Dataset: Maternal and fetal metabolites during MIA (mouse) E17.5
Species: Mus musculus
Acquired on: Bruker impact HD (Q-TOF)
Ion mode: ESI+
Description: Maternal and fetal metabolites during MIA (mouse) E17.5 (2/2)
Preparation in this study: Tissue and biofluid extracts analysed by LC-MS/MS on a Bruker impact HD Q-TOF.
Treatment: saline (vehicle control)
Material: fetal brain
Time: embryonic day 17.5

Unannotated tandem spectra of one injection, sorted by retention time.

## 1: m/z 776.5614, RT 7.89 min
776.554 [100];
774.037 [8];
773.527 [7];
752.729 [7];
721.469 [20];
636.546 [9];
635.534 [13];
509.295 [7];
508.288 [13];
504.348 [6];
478.329 [16];
476.318 [7];
392.299 [35];
386.275 [23];
385.275 [71];
354.290 [6];
307.304 [8];
204.086 [7];
184.074 [97];
173.132 [6];
146.983 [30];
131.088 [7]

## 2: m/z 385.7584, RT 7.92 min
385.755 [48];
374.757 [14];
368.348 [18];
367.339 [40];
349.243 [18];
341.183 [18];
338.349 [26];
332.217 [14];
331.218 [100];
329.198 [35];
314.207 [11];
313.204 [22];
311.186 [83];
293.182 [12];
285.171 [10];
228.982 [14];
217.989 [14];
184.072 [10];
180.960 [16];
163.018 [20];
104.111 [15];
86.099 [26]

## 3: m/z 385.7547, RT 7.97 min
383.273 [15];
368.283 [14];
367.356 [10];
357.247 [12];
349.233 [18];
339.217 [35];
331.216 [95];
330.205 [15];
329.203 [50];
327.194 [12];
313.203 [19];
313.137 [11];
312.191 [13];
311.191 [100];
303.184 [10];
293.188 [13];
258.739 [18];
235.958 [9];
233.975 [9];
198.968 [11];
180.919 [10];
86.096 [32]

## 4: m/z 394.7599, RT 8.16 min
386.772 [60];
372.719 [45];
372.245 [36];
339.218 [100];
331.216 [73];
329.213 [36];
329.177 [31];
326.170 [34];
313.195 [47];
309.158 [50];
267.170 [43];
267.128 [33];
236.748 [41];
213.271 [34];
201.027 [37];
184.997 [43];
184.076 [92];
145.001 [35];
131.003 [34];
116.988 [33];
104.105 [36];
81.073 [31]

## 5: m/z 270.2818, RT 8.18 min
270.280 [100];
257.054 [5];
255.166 [11];
252.204 [5];
238.253 [9];
227.247 [6];
214.166 [6];
206.001 [6];
193.142 [8];
155.064 [7];
146.066 [6];
137.131 [11]

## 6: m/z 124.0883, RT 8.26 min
124.089 [100];
84.048 [42]

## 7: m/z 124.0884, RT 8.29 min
124.088 [100];
116.971 [14];
115.964 [27];
108.038 [11]

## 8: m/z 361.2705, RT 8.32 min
361.274 [100];
359.240 [17];
342.186 [10];
314.249 [9];
304.934 [12];
304.191 [11];
163.077 [13]

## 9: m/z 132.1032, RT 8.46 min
132.106 [100];
121.961 [16];
117.944 [20];
112.011 [44];
111.022 [52];
106.016 [23];
97.009 [28];
87.094 [22];
86.097 [43]

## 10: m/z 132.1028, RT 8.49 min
132.100 [100];
121.957 [18];
120.969 [17];
120.028 [10];
115.965 [16];
112.018 [43];
111.023 [67];
111.002 [18];
110.015 [34];
109.022 [16];
97.010 [61];
90.052 [14];
88.005 [18];
86.099 [83]

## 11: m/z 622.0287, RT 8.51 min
622.030 [100];
619.401 [8];
619.365 [3];
618.472 [4];
540.004 [12];
487.482 [4];
475.997 [7];
475.794 [4];
456.006 [5];
415.980 [5];
413.977 [6];
408.751 [3];
327.962 [4];
311.197 [3];
309.944 [4];
269.950 [6];
249.990 [4];
249.176 [4];
246.925 [4];
241.945 [3];
228.909 [7];
182.977 [5]

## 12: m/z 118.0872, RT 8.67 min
118.086 [100];
94.946 [3]
